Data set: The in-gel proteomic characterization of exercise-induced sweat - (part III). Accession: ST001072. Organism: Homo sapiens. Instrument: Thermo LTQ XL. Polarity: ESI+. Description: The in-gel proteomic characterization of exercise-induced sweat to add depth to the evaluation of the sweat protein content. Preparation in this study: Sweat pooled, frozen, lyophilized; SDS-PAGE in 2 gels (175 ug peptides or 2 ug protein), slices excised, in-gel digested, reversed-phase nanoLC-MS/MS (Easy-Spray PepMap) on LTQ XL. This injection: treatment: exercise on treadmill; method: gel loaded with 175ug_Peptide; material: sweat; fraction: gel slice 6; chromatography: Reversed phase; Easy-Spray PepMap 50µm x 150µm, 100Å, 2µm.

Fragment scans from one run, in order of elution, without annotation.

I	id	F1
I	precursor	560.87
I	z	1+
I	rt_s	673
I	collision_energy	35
542.90 : 100
424.98 : 45
467.00 : 37
541.67 : 34
560.72 : 18
446.77 : 16
424.18 : 16
466.38 : 13
499.11 : 11
544.06 : 9
516.03 : 8
517.08 : 8
517.85 : 7
481.16 : 7
532.84 : 5
385.06 : 5
540.00 : 5
524.58 : 5
431.10 : 5
279.03 : 4
498.09 : 4
//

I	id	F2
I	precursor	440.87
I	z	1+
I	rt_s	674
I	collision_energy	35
158.89 : 100
421.91 : 79
422.91 : 58
423.88 : 24
346.98 : 16
421.26 : 8
326.90 : 7
397.11 : 7
378.51 : 6
305.10 : 5
396.15 : 4
//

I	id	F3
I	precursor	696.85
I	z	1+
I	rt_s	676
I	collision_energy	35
560.92 : 100
678.88 : 11
582.98 : 8
678.15 : 7
602.82 : 5
//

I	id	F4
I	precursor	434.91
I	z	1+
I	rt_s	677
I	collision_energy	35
416.92 : 100
340.94 : 75
416.01 : 35
319.87 : 14
417.88 : 13
391.16 : 13
339.98 : 13
434.60 : 10
390.44 : 8
292.07 : 6
399.03 : 6
297.95 : 6
415.30 : 5
362.70 : 5
394.00 : 5
346.07 : 5
375.13 : 4
272.03 : 4
374.25 : 4
//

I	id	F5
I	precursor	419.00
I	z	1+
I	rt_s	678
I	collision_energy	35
400.91 : 100
402.96 : 23
325.10 : 15
304.96 : 9
401.84 : 8
418.78 : 7
324.45 : 7
330.11 : 5
329.19 : 5
//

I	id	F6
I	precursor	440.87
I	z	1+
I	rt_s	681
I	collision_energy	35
422.85 : 100
158.88 : 96
421.84 : 90
423.97 : 28
346.88 : 23
440.85 : 12
304.89 : 10
399.94 : 10
396.81 : 8
395.83 : 8
326.94 : 8
325.91 : 7
404.85 : 7
344.38 : 6
355.45 : 4
//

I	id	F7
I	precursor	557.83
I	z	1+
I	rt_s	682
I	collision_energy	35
421.92 : 100
539.94 : 72
444.08 : 51
539.10 : 47
443.31 : 33
439.52 : 21
540.99 : 13
463.86 : 12
558.01 : 10
472.89 : 9
462.92 : 8
466.91 : 8
440.55 : 7
383.00 : 7
521.94 : 6
527.38 : 6
513.26 : 5
399.11 : 5
467.87 : 5
458.02 : 5
525.92 : 5
//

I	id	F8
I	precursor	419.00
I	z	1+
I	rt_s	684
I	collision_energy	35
400.94 : 100
324.92 : 24
402.93 : 22
402.00 : 8
329.99 : 8
304.74 : 6
418.72 : 5
//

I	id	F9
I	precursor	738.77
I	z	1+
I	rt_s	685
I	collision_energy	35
720.87 : 100
624.82 : 86
602.90 : 33
623.76 : 30
601.99 : 28
644.86 : 27
675.86 : 24
719.88 : 23
693.62 : 22
721.82 : 15
703.16 : 14
644.03 : 14
734.98 : 11
694.67 : 8
652.36 : 8
449.27 : 7
701.71 : 7
606.49 : 7
490.12 : 7
607.29 : 6
530.33 : 6
738.66 : 6
692.22 : 6
457.48 : 5
706.88 : 5
642.65 : 5
662.63 : 5
589.72 : 5
621.69 : 4
505.17 : 4
//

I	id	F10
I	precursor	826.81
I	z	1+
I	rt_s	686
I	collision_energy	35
690.82 : 100
689.78 : 53
732.88 : 29
708.19 : 26
712.85 : 26
808.06 : 23
711.75 : 15
808.91 : 11
732.27 : 10
561.06 : 6
672.89 : 6
780.60 : 6
790.59 : 5
608.36 : 5
798.62 : 5
657.97 : 5
//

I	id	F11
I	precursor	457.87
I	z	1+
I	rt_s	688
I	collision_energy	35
440.04 : 100
159.01 : 86
343.98 : 76
361.80 : 35
440.93 : 25
343.23 : 24
364.06 : 23
439.01 : 23
413.94 : 20
321.13 : 14
322.00 : 13
363.13 : 13
286.29 : 11
420.62 : 10
259.09 : 10
415.90 : 9
386.23 : 9
412.85 : 9
437.60 : 8
404.92 : 8
190.84 : 7
429.93 : 6
411.78 : 5
416.90 : 5
320.08 : 5
458.20 : 5
445.74 : 5
283.90 : 5
398.92 : 4
260.74 : 4
421.28 : 4
350.26 : 4
//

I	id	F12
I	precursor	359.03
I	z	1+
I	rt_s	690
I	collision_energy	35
340.94 : 100
264.93 : 9
270.02 : 8
326.92 : 7
268.08 : 6
358.69 : 6
341.85 : 6
269.06 : 5
271.12 : 5
//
